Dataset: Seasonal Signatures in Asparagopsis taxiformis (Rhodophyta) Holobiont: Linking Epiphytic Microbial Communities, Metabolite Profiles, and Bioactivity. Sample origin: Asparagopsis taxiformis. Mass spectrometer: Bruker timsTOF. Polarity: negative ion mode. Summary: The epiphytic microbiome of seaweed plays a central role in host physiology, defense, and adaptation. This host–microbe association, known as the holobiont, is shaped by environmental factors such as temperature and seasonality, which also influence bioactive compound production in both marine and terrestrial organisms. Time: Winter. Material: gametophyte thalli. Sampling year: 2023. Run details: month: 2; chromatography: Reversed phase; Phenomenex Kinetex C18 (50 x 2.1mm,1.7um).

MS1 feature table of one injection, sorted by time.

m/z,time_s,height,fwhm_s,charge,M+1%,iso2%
313.1919,537,3.0e3,8,-,-,-
663.5043,537,2.3e3,6,-,-,-
758.9109,537,2.1e3,16,-,-,-
496.2820,537,1.8e3,23,-,-,-
373.2027,537,1.8e3,6,-,-,-
154.9475,539,2.1e3,91,-,-,-
794.8863,539,1.6e3,15,-,-,-
487.1928,539,1.5e3,43,-,-,-
355.3214,539,1.2e3,9,-,-,-
228.8332,541,2.9e3,12,-,-,-
702.3303,541,1.7e3,26,-,-,-
521.2201,541,1.5e3,19,-,-,-
226.8344,542,2.1e3,9,-,-,-
476.2759,542,2.1e3,33,-,-,-
116.9726,542,2.0e3,83,-,-,-
230.8311,542,1.4e3,6,-,-,-
768.9326,544,1.2e3,11,-,-,-
489.1901,545,1.7e3,59,-,-,-
517.2912,545,1.5e3,23,-,-,-
681.3217,545,1.4e3,21,-,-,-
922.8426,547,2.7e3,9,-,-,-
876.8380,547,2.4e3,36,-,-,-
840.8602,547,1.7e3,15,-,-,-
666.3026,547,1.6e3,23,-,-,-
640.3028,548,2.6e3,35,-,-,-
477.3590,550,2.7e3,10,-,-,-
844.8295,550,2.3e3,8,-,-,-
778.9359,550,1.9e3,14,-,-,-
842.8320,550,1.7e3,11,-,-,-
860.8436,552,1.2e3,16,-,-,-
950.8381,557,2.7e3,9,-,-,-
732.9313,557,2.6e3,20,-,-,-
938.8219,557,2.1e3,9,-,-,-
541.8351,557,1.7e3,7,-,-,-
998.7494,557,1.7e3,9,-,-,-
1020.7288,557,1.6e3,8,-,-,-
599.5439,559,2.4e3,17,-,-,-
221.1548,559,2.0e3,137,-,-,-
770.9059,559,1.6e3,12,-,-,-
447.2377,561,2.8e3,61,-,-,-
470.2878,561,1.2e3,22,-,-,-
307.2645,562,3.0e3,30,-,-,-
654.3017,562,2.7e3,21,-,-,-
640.2917,562,2.7e3,19,-,-,-
345.2834,562,1.4e3,21,-,-,-
299.0275,564,2.8e3,9,-,-,-
359.1056,568,3.4e3,8,-,-,-
648.2489,572,3.4e3,11,-,-,-
410.2664,572,3.0e3,62,-,-,-
528.2698,572,2.1e3,8,-,-,-
477.3586,572,1.9e3,9,-,-,-
591.4636,572,1.8e3,63,-,-,-
605.4790,574,1.9e3,49,-,-,-
555.8506,574,1.8e3,8,-,-,-
304.2660,574,1.4e3,8,-,-,-
915.5987,574,1.4e3,19,-,-,-
421.2815,576,2.0e3,112,-,-,-
653.4290,578,2.2e3,26,-,-,-
381.3736,578,1.7e3,30,-,-,-
199.1700,578,1.2e3,23,-,-,-
625.5604,581,3.3e3,11,-,-,-
892.8213,581,1.8e3,7,-,-,-
316.7397,581,1.6e3,71,-,-,-
198.8401,585,2.5e3,55,-,-,-
634.2771,587,3.3e3,9,-,-,-
784.8892,587,3.0e3,9,-,-,-
666.3035,589,2.7e3,22,-,-,-
677.2820,589,2.2e3,20,-,-,-
456.2708,589,1.6e3,8,-,-,-
563.2491,589,1.5e3,45,-,-,-
569.8675,589,1.4e3,11,-,-,-
638.2717,591,3.2e3,9,-,-,-
508.2637,591,2.7e3,11,-,-,-
678.2790,591,2.2e3,16,-,-,-
536.2946,591,2.2e3,13,-,-,-
701.5411,591,2.0e3,30,-,-,-
616.2868,591,1.4e3,9,-,-,-
858.8285,593,2.8e3,15,-,-,-
656.2979,593,2.4e3,11,-,-,-
894.8046,593,1.6e3,7,-,-,-
228.8331,593,1.2e3,11,-,-,-
238.9123,593,1.1e3,20,-,-,-
904.8334,594,1.6e3,11,-,-,-
915.5993,596,1.6e3,13,-,-,-
505.3893,598,2.8e3,15,-,-,-
786.8741,600,2.2e3,8,-,-,-
435.2977,602,2.1e3,90,-,-,-
752.8958,602,1.9e3,11,-,-,-
485.4581,602,1.7e3,20,-,-,-
935.5938,603,2.0e3,8,-,-,-
925.5656,603,2.0e3,11,-,-,-
239.0605,603,1.7e3,11,-,-,-
732.2942,607,1.8e3,8,-,-,-
334.7260,611,3.2e3,35,-,-,-
710.2650,611,2.4e3,9,-,-,-
674.2990,611,2.2e3,11,-,-,-
654.2841,611,2.0e3,9,-,-,-
367.3580,611,1.8e3,23,-,-,-
556.2689,611,1.4e3,32,-,-,-
583.8823,613,2.0e3,13,-,-,-
698.3100,613,1.5e3,8,-,-,-
277.1824,613,1.2e3,19,-,-,-
616.2857,615,2.7e3,8,-,-,-
702.3047,615,1.9e3,17,-,-,-
684.2934,617,2.2e3,41,-,-,-
294.1802,617,1.4e3,17,-,-,-
523.3929,619,2.5e3,93,-,-,-
429.2133,619,1.6e3,48,-,-,-
818.3081,620,3.3e3,34,1,39,-
367.2624,620,1.8e3,43,-,-,-
665.5369,620,1.5e3,49,-,-,-
236.1057,622,1.3e3,83,-,-,-
214.8353,624,2.9e3,133,-,-,-
678.2785,624,2.3e3,15,-,-,-
411.1699,624,1.8e3,157,-,-,-
497.3286,624,1.6e3,9,-,-,-
553.3123,624,1.3e3,28,-,-,-
601.4608,626,1.8e3,26,-,-,-
445.3329,628,3.1e3,7,-,-,-
555.2679,628,2.8e3,103,-,-,-
461.3628,628,2.7e3,13,-,-,-
421.4051,628,1.9e3,23,-,-,-
228.8333,628,1.7e3,65,-,-,-
491.3745,628,1.5e3,13,-,-,-
431.3169,630,3.4e3,7,-,-,-
403.3251,630,3.3e3,92,-,-,-
493.3900,630,3.1e3,11,-,-,-
481.3032,630,2.8e3,106,-,-,-
493.3533,630,2.4e3,11,-,-,-
591.4629,630,1.8e3,60,-,-,-
851.4902,630,1.6e3,13,-,-,-
347.2977,630,1.5e3,19,-,-,-
171.1030,630,1.4e3,68,-,-,-
468.2346,630,1.4e3,21,-,-,-
616.2857,632,2.9e3,9,-,-,-
745.5090,632,2.8e3,9,-,-,-
735.4823,632,2.6e3,7,-,-,-
622.3131,632,2.6e3,21,-,-,-
498.2974,632,2.6e3,26,-,-,-
198.8978,632,2.4e3,58,-,-,-
975.6252,632,1.9e3,9,-,-,-
199.1705,632,1.8e3,79,-,-,-
277.1824,632,1.5e3,19,-,-,-
469.2298,632,1.4e3,32,-,-,-
465.3585,634,3.1e3,9,-,-,-
660.2875,634,1.9e3,17,-,-,-
582.3589,634,1.6e3,72,-,-,-
103.0038,634,1.5e3,36,-,-,-
475.3433,635,2.5e3,24,-,-,-
751.5375,635,2.3e3,43,-,-,-
487.2690,635,1.9e3,63,-,-,-
514.3603,637,1.5e3,48,-,-,-
539.3914,637,1.4e3,36,-,-,-
710.2652,639,3.0e3,26,-,-,-
695.4732,639,1.7e3,24,-,-,-
485.2718,641,3.3e3,83,-,-,-
549.4238,641,1.9e3,52,-,-,-
421.1492,641,1.8e3,78,-,-,-
419.3023,641,1.2e3,43,-,-,-
833.6776,643,2.8e3,84,-,-,-
695.4278,643,2.6e3,8,-,-,-
730.3912,643,2.2e3,13,-,-,-
540.3293,643,1.6e3,49,-,-,-
478.2914,643,1.5e3,15,-,-,-
419.1518,645,3.2e3,122,-,-,-
762.5797,645,2.6e3,77,-,-,-
515.2821,645,2.5e3,85,-,-,-
771.5271,645,2.3e3,22,-,-,-
495.3209,645,1.9e3,28,-,-,-
708.2507,645,1.7e3,8,-,-,-
129.0558,645,1.6e3,39,-,-,-
732.3283,645,1.6e3,13,-,-,-
605.4796,645,1.4e3,19,-,-,-
769.4865,645,1.4e3,50,-,-,-
555.3109,645,1.4e3,32,-,-,-
410.2676,645,1.3e3,17,-,-,-
325.1852,645,1.3e3,30,-,-,-
698.3088,647,2.1e3,23,-,-,-
585.3604,647,2.0e3,92,-,-,-
531.3733,647,2.0e3,74,-,-,-
691.5208,647,1.7e3,55,-,-,-
671.2973,647,1.7e3,33,-,-,-
487.3652,647,1.3e3,38,-,-,-
357.3200,649,3.0e3,61,-,-,-
372.3052,649,2.9e3,7,-,-,-
746.3470,649,2.1e3,24,-,-,-
647.3065,649,1.9e3,50,-,-,-
502.4200,649,1.8e3,44,-,-,-
121.0295,649,1.7e3,30,-,-,-
696.6149,649,1.6e3,13,-,-,-
537.3512,649,1.4e3,26,-,-,-
435.2975,649,1.3e3,20,-,-,-
237.0989,650,2.3e3,62,-,-,-
383.1754,650,2.3e3,75,-,-,-
669.6052,650,2.3e3,47,1,59,-
527.4476,650,2.2e3,59,-,-,-
599.3656,650,1.8e3,26,-,-,-
174.0775,650,1.8e3,26,-,-,-
320.9989,650,1.8e3,17,-,-,-
719.4843,650,1.8e3,15,2,84,-
611.4528,650,1.7e3,15,-,-,-
977.4622,650,1.7e3,17,-,-,-
755.4277,650,1.5e3,22,-,-,-
779.5183,650,1.5e3,7,-,-,-
720.6049,650,1.4e3,25,-,-,-
722.5037,650,1.4e3,21,-,-,-
953.4192,650,1.3e3,9,-,-,-
678.2782,650,1.2e3,9,-,-,-
308.1984,650,1.2e3,13,-,-,-
154.9476,652,3.1e3,59,-,-,-
845.6372,652,3.1e3,44,1,58,-
1211.7543,652,3.0e3,15,1,91,71
193.0874,652,2.9e3,7,-,-,-
365.2189,652,2.7e3,68,-,-,-
537.3958,652,2.7e3,72,-,-,-
605.4466,652,2.4e3,64,1,46,-
773.6333,652,2.4e3,51,-,-,-
755.5295,652,2.1e3,44,-,-,-
144.9649,652,2.1e3,334,-,-,-
719.1648,652,2.0e3,11,3,103,-
511.2608,652,1.8e3,67,-,-,-
765.5571,652,1.8e3,36,-,-,-
718.7230,652,1.7e3,7,-,-,-
731.4420,652,1.7e3,22,-,-,-
719.0370,652,1.6e3,11,-,-,-
718.7710,652,1.5e3,9,-,-,-
683.4239,652,1.3e3,13,-,-,-
611.3840,654,2.7e3,53,-,-,-
311.1177,654,2.6e3,64,-,-,-
723.4985,654,2.4e3,68,1,60,-
433.2635,654,1.9e3,86,-,-,-
359.2631,654,1.6e3,20,-,-,-
747.5458,654,1.5e3,30,-,-,-
625.3990,654,1.4e3,31,-,-,-
653.3589,654,1.4e3,26,-,-,-
725.4545,654,1.4e3,59,-,-,-
601.3551,654,1.3e3,15,-,-,-
963.4469,654,1.3e3,8,-,-,-
115.0768,654,1.1e3,24,-,-,-
721.5002,656,2.5e3,48,-,-,-
521.1279,656,2.3e3,9,-,-,-
525.1241,656,2.0e3,8,-,-,-
455.2708,656,1.7e3,59,-,-,-
591.4307,656,1.7e3,66,-,-,-
749.5439,656,1.6e3,40,-,-,-
189.8745,656,1.5e3,24,-,-,-
526.3136,656,1.4e3,25,-,-,-
487.4015,656,1.2e3,11,-,-,-
775.5373,658,3.1e3,9,-,-,-
443.1423,658,2.9e3,72,-,-,-
893.4728,658,2.8e3,18,-,-,-
735.3134,658,2.7e3,31,-,-,-
654.6054,658,2.7e3,31,1,55,-
709.4899,658,2.6e3,36,-,-,-
253.0937,658,2.2e3,69,-,-,-
596.3775,658,2.1e3,59,-,-,-
425.1857,658,2.1e3,61,-,-,-
445.3325,658,1.9e3,11,-,-,-
170.8453,658,1.9e3,90,-,-,-
774.6363,658,1.7e3,37,-,-,-
702.3052,658,1.6e3,25,-,-,-
1026.5735,658,1.3e3,9,-,-,-
352.2867,660,3.3e3,9,-,-,-
536.3531,660,3.2e3,57,-,-,-
498.2981,660,3.0e3,9,-,-,-
363.1853,660,2.5e3,105,-,-,-
660.2876,660,2.2e3,9,-,-,-
622.3137,660,2.2e3,8,-,-,-
174.8413,660,2.1e3,59,-,-,-
763.5785,660,1.8e3,68,-,-,-
645.5144,660,1.7e3,61,-,-,-
779.5755,660,1.4e3,41,-,-,-
114.9493,662,2.4e3,51,-,-,-
665.4900,662,2.0e3,90,-,-,-
279.8133,662,1.8e3,41,-,-,-
404.3279,662,1.2e3,11,-,-,-
101.9243,664,1.7e3,21,-,-,-
277.1829,664,1.3e3,14,-,-,-
759.6181,665,3.0e3,64,-,-,-
525.3112,665,2.9e3,95,-,-,-
550.3862,665,2.5e3,96,-,-,-
569.2833,665,2.0e3,57,-,-,-
334.7266,665,2.0e3,12,-,-,-
983.4147,665,1.7e3,9,-,-,-
130.9929,665,1.6e3,12,-,-,-
657.3344,665,1.4e3,39,-,-,-
973.3875,665,1.4e3,9,-,-,-
507.3694,667,3.2e3,14,-,-,-
997.4323,667,2.5e3,9,1,61,-
332.7281,667,2.2e3,19,-,-,-
127.0014,667,2.2e3,163,-,-,-
714.6256,667,1.5e3,18,-,-,-
670.3003,667,1.2e3,16,-,-,-
759.5111,669,2.1e3,38,1,74,-
132.9235,669,1.5e3,38,-,-,-
555.3098,669,1.2e3,16,-,-,-
735.5275,670,2.4e3,79,1,62,-
760.6202,670,2.1e3,64,-,-,-
808.5332,670,1.7e3,19,-,-,-
239.0944,670,1.6e3,36,-,-,-
302.9877,670,1.3e3,10,-,-,-
831.5836,672,2.1e3,7,-,-,-
292.8926,672,1.7e3,10,-,-,-
818.5685,674,1.3e3,7,-,-,-
379.3591,675,1.9e3,7,-,-,-
841.6047,675,1.5e3,29,-,-,-
320.9986,675,1.5e3,16,-,-,-
666.3034,679,3.0e3,11,-,-,-
456.2707,679,2.8e3,8,-,-,-
345.0162,679,2.7e3,9,-,-,-
560.2798,679,2.2e3,8,-,-,-
703.3023,679,2.1e3,9,-,-,-
850.5063,681,1.2e3,12,-,-,-
217.8544,682,3.2e3,41,-,-,-
298.2399,682,3.1e3,6,-,-,-
325.0100,682,1.5e3,11,-,-,-
351.0094,684,2.2e3,12,-,-,-
214.8598,684,1.4e3,24,-,-,-
879.4740,685,1.4e3,13,-,-,-
888.4986,685,1.1e3,8,-,-,-
878.4709,688,2.3e3,35,-,-,-
328.2861,690,2.0e3,7,-,-,-
880.4697,690,1.9e3,26,-,-,-
316.7800,690,1.5e3,10,-,-,-
842.4907,691,1.5e3,25,-,-,-
237.9161,693,2.1e3,20,-,-,-
176.9497,696,2.7e3,28,-,-,-
156.9439,696,1.9e3,15,-,-,-
234.9213,696,1.7e3,10,-,-,-
376.8566,696,1.7e3,7,-,-,-
378.8529,696,1.5e3,13,-,-,-
239.9121,696,1.4e3,12,-,-,-
176.8845,698,2.2e3,21,-,-,-
298.8796,699,2.1e3,17,-,-,-
100.9681,700,2.9e3,17,-,-,-
320.8815,700,2.7e3,13,-,-,-
279.8715,700,2.2e3,15,-,-,-
174.9543,700,2.0e3,15,-,-,-
202.8915,700,1.9e3,11,-,-,-
358.8448,700,1.8e3,12,-,-,-
280.8678,700,1.8e3,14,-,-,-
300.8753,700,1.7e3,12,-,-,-
382.8423,700,1.6e3,10,-,-,-
199.8513,700,1.5e3,22,-,-,-
420.9720,702,2.1e3,13,-,-,-
438.8180,702,2.0e3,9,-,-,-
420.8073,702,1.6e3,7,-,-,-
662.3290,702,1.4e3,8,-,-,-
257.8472,702,1.2e3,10,-,-,-
436.8213,703,3.4e3,15,-,-,-
360.8399,703,3.3e3,10,-,-,-
240.9084,703,2.8e3,22,-,-,-
682.3344,703,2.3e3,20,-,-,-
199.8976,703,2.1e3,35,-,-,-
284.2601,703,2.0e3,20,-,-,-
384.8366,703,1.6e3,14,-,-,-
180.8424,704,2.7e3,13,-,-,-
178.8445,704,2.6e3,15,-,-,-
356.8486,704,2.6e3,27,-,-,-
160.9349,704,1.6e3,9,-,-,-
227.8306,705,1.5e3,7,-,-,-
196.8693,708,2.9e3,16,-,-,-
156.9212,710,3.1e3,52,-,-,-
180.9266,712,2.3e3,24,-,-,-
342.8272,712,1.4e3,10,-,-,-
302.8349,713,1.4e3,13,-,-,-
119.9471,713,1.4e3,8,-,-,-
408.7989,713,1.4e3,10,-,-,-
248.8959,715,1.4e3,16,-,-,-
392.8555,716,3.4e3,26,-,-,-
116.9725,716,2.1e3,19,-,-,-
429.2139,716,1.9e3,15,-,-,-
188.9056,716,1.7e3,31,-,-,-
498.8199,716,1.5e3,13,-,-,-
118.9520,717,2.7e3,19,-,-,-
458.8279,720,2.5e3,38,-,-,-
288.8886,720,1.5e3,13,-,-,-
234.8727,721,1.7e3,16,-,-,-
238.8706,722,2.0e3,21,-,-,-
156.8949,722,1.5e3,10,-,-,-
240.8715,723,2.9e3,21,-,-,-
162.8937,723,2.2e3,19,-,-,-
237.8719,723,2.0e3,18,-,-,-
239.8713,723,1.3e3,7,-,-,-
159.8939,724,1.4e3,12,-,-,-
496.7966,727,2.9e3,30,-,-,-
322.8985,727,1.7e3,11,-,-,-
474.8482,727,1.5e3,33,-,-,-
423.8189,727,1.5e3,15,-,-,-
192.9118,728,2.5e3,72,-,-,-
132.9236,728,1.6e3,21,-,-,-
362.8914,728,1.6e3,13,-,-,-
652.7888,728,1.3e3,10,-,-,-
376.9071,729,3.3e3,42,-,-,-
246.9432,729,2.2e3,56,-,-,-
368.8490,729,1.6e3,27,-,-,-
428.8614,730,2.4e3,21,-,-,-
562.7687,730,1.8e3,28,-,-,-
328.8890,730,1.5e3,24,-,-,-
602.7606,730,1.1e3,17,-,-,-
